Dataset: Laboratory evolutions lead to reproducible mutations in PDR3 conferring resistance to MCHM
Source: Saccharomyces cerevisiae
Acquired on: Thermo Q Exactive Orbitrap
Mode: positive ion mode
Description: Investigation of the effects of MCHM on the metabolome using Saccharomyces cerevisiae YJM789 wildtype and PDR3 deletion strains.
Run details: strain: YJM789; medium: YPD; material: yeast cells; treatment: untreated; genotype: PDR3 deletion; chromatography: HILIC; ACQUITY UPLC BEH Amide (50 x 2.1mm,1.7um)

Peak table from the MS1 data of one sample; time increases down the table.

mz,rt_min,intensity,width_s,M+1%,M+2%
445.241,2.03,1.1e6,3,-,-
400.219,2.03,1.0e6,6,-,-
514.263,2.03,9.9e5,5,-,-
644.326,2.03,8.5e5,3,-,-
735.331,2.03,8.4e5,5,39,-
169.097,2.03,8.1e5,3,-,-
70.066,2.03,5.6e5,4,-,-
113.071,2.03,5.0e5,4,-,-
515.247,2.03,2.9e5,5,-,-
115.051,2.03,2.3e5,14,-,-
98.072,2.03,1.1e5,26,-,-
275.135,2.04,1.1e6,3,-,-
377.149,2.04,8.5e5,4,-,-
491.210,2.04,6.0e5,3,-,-
614.255,2.04,4.4e5,3,-,-
231.098,2.04,3.9e5,3,-,-
418.193,2.04,2.9e5,7,-,-
282.119,2.04,2.0e5,10,-,-
292.151,2.04,1.7e5,6,-,-
100.076,2.04,1.7e5,15,-,-
585.288,2.06,1.9e6,3,27,-
519.206,2.06,1.2e6,2,-,-
298.101,2.06,9.5e5,3,-,-
328.174,2.06,9.1e5,3,33,-
223.075,2.06,8.9e5,3,-,-
677.324,2.06,7.9e5,3,-,-
673.352,2.06,7.5e5,3,-,-
510.218,2.06,5.8e5,4,-,-
402.199,2.06,5.6e5,3,-,-
431.214,2.06,5.3e5,3,-,-
579.241,2.06,4.9e5,2,-,-
416.178,2.06,4.1e5,3,-,-
416.214,2.06,4.0e5,5,-,-
319.285,2.06,2.3e5,40,-,-
419.177,2.06,2.0e5,4,-,-
379.128,2.06,2.0e5,4,-,-
90.977,2.06,1.5e5,18,-,-
230.248,2.06,1.2e5,17,-,-
249.120,2.06,1.2e5,5,-,-
347.315,2.06,1.1e5,5,-,-
141.091,2.06,1.1e5,24,-,-
473.236,2.07,2.4e6,3,-,-
519.242,2.07,2.2e6,4,22,-
173.056,2.07,7.8e5,4,-,-
246.109,2.07,3.9e5,2,-,-
113.518,2.07,3.6e5,27,-,-
287.135,2.07,2.6e5,7,-,-
188.067,2.07,2.3e5,5,-,-
184.986,2.07,1.7e5,29,-,-
122.082,2.07,1.5e5,7,-,-
424.363,2.07,9.6e4,20,-,-
319.162,2.08,2.3e6,3,11,-
318.130,2.08,1.6e6,4,-,-
310.114,2.08,1.3e6,5,10,-
306.130,2.08,1.3e6,10,11,-
361.172,2.08,9.6e5,6,-,-
556.273,2.08,9.2e5,3,29,-
294.112,2.08,5.8e5,6,-,-
347.157,2.08,5.4e5,6,-,-
245.077,2.08,3.6e5,2,-,-
726.379,2.08,2.6e5,3,-,-
343.173,2.08,2.4e5,4,-,-
127.051,2.08,1.8e5,10,-,-
348.141,2.08,1.8e5,4,-,-
251.186,2.08,1.4e5,34,-,-
185.984,2.08,1.3e5,25,-,-
252.108,2.10,2.2e6,4,11,14
431.225,2.10,1.9e6,3,-,-
584.305,2.10,1.8e6,3,-,-
388.183,2.10,1.7e6,4,15,-
234.098,2.10,9.5e5,4,-,-
365.113,2.10,7.4e5,3,-,-
606.286,2.10,5.9e5,3,-,-
592.784,2.10,4.9e5,4,-,-
558.289,2.10,3.8e5,5,-,-
260.053,2.10,3.6e5,8,-,-
292.103,2.10,1.4e5,4,-,-
548.403,2.10,9.0e4,21,-,-
180.087,2.11,2.2e6,5,7,-
376.183,2.11,1.7e6,3,-,-
359.157,2.11,1.6e6,3,-,-
501.231,2.11,7.3e5,4,-,-
331.162,2.11,5.3e5,11,-,-
642.310,2.11,4.2e5,5,-,-
550.119,2.11,3.9e5,3,-,-
450.256,2.11,3.5e5,3,-,-
268.176,2.11,2.7e5,35,-,-
130.522,2.11,1.3e5,6,-,-
127.123,2.11,1.1e5,5,-,-
506.192,2.12,8.9e5,3,-,-
249.072,2.12,8.5e5,4,-,-
306.094,2.12,8.2e5,6,-,-
333.141,2.12,5.1e5,4,-,-
496.265,2.12,5.0e5,4,51,-
335.074,2.12,3.0e5,6,-,-
387.188,2.12,2.3e5,4,-,-
114.517,2.12,1.8e5,23,-,-
126.055,2.12,1.2e5,20,-,-
276.181,2.12,8.7e4,6,-,-
531.242,2.14,2.0e6,3,-,-
145.061,2.14,1.5e6,3,-,-
315.167,2.14,1.4e6,3,-,-
487.252,2.14,1.4e6,3,-,-
299.172,2.14,7.0e5,4,-,-
487.215,2.14,6.8e5,5,24,-
474.220,2.14,5.5e5,2,-,-
377.167,2.14,3.9e5,4,-,-
217.082,2.14,3.5e5,5,-,-
710.348,2.14,2.4e5,3,-,-
334.125,2.14,2.2e5,5,-,-
712.363,2.15,1.6e6,3,33,-
602.279,2.15,1.5e6,5,-,-
603.282,2.15,1.4e6,5,27,-
705.321,2.15,1.2e6,3,-,-
400.194,2.15,1.1e6,3,-,-
285.167,2.15,1.1e6,3,-,-
385.170,2.15,9.9e5,3,-,-
625.264,2.15,6.0e5,5,32,-
358.172,2.15,5.1e5,6,-,-
278.135,2.15,5.1e5,5,-,-
734.345,2.15,4.3e5,3,-,-
193.089,2.15,3.6e5,3,-,-
697.352,2.15,3.6e5,3,-,-
375.152,2.15,3.5e5,3,-,-
356.685,2.15,2.8e5,3,-,-
373.173,2.15,2.3e5,5,-,-
360.188,2.15,1.9e5,11,-,-
345.141,2.15,1.8e5,7,-,-
311.147,2.15,8.5e4,10,-,-
579.245,2.16,1.5e6,3,-,-
164.092,2.16,1.3e6,4,-,-
315.077,2.16,7.0e5,4,23,-
422.250,2.16,6.0e5,3,-,-
302.144,2.16,4.8e5,5,-,-
211.629,2.16,4.4e5,3,-,-
641.326,2.16,3.3e5,3,-,-
129.055,2.16,2.4e5,3,-,-
476.199,2.16,2.4e5,3,-,-
350.156,2.16,2.2e5,3,-,-
541.262,2.16,1.7e5,3,-,-
262.173,2.16,1.4e5,28,-,-
97.065,2.16,9.9e4,24,-,-
173.079,2.16,9.7e4,10,-,-
414.199,2.18,2.0e6,4,18,-
613.295,2.18,2.0e6,3,28,-
266.124,2.18,1.5e6,3,-,-
220.082,2.18,1.2e6,6,-,-
600.781,2.18,1.2e6,4,-,-
238.092,2.18,1.1e6,6,-,-
187.072,2.18,1.1e6,3,-,-
511.252,2.18,7.7e5,5,28,-
226.080,2.18,5.6e5,3,-,-
319.125,2.18,5.6e5,6,-,-
524.776,2.18,5.3e5,5,49,-
651.802,2.18,4.3e5,3,-,-
344.156,2.18,3.8e5,3,-,-
250.093,2.18,1.9e5,6,-,-
234.947,2.18,1.5e5,25,-,-
256.091,2.18,1.4e5,9,-,-
436.181,2.18,1.3e5,3,-,-
281.161,2.18,1.2e5,3,-,-
155.107,2.18,9.6e4,17,-,-
252.109,2.19,2.2e6,3,-,-
626.315,2.19,6.1e5,3,-,-
313.661,2.19,5.0e5,3,-,-
353.157,2.19,4.4e5,3,-,-
297.117,2.19,3.8e5,3,-,-
377.131,2.19,3.5e5,6,-,-
744.354,2.19,3.2e5,4,-,-
395.168,2.19,2.9e5,3,-,-
434.189,2.19,2.8e5,3,-,-
295.114,2.19,2.6e5,11,-,-
117.103,2.19,1.1e5,24,-,-
629.290,2.20,1.6e6,4,26,-
372.188,2.20,1.4e6,4,14,-
315.148,2.20,1.0e6,3,-,-
257.161,2.20,1.0e6,3,-,-
391.146,2.20,8.4e5,4,-,-
319.162,2.20,7.3e5,4,-,-
588.263,2.20,5.4e5,4,-,-
233.107,2.20,4.6e5,4,-,-
226.119,2.20,4.2e5,4,-,-
427.722,2.20,4.0e5,3,-,-
507.219,2.20,3.7e5,5,-,-
432.209,2.20,2.5e5,3,-,-
296.098,2.20,2.1e5,14,-,-
364.136,2.20,1.9e5,3,-,-
85.068,2.20,1.1e5,22,-,-
526.263,2.22,1.8e6,4,27,-
486.231,2.22,1.1e6,5,24,-
429.210,2.22,1.0e6,4,-,-
264.119,2.22,4.8e5,5,-,-
613.152,2.22,4.4e5,3,-,-
152.057,2.22,3.4e5,5,-,-
504.745,2.22,2.6e5,3,-,-
435.172,2.22,1.7e5,3,-,-
471.220,2.22,1.6e5,6,-,-
175.072,2.22,1.3e5,5,-,-
384.188,2.22,1.2e5,5,-,-
634.284,2.22,9.1e4,4,-,-
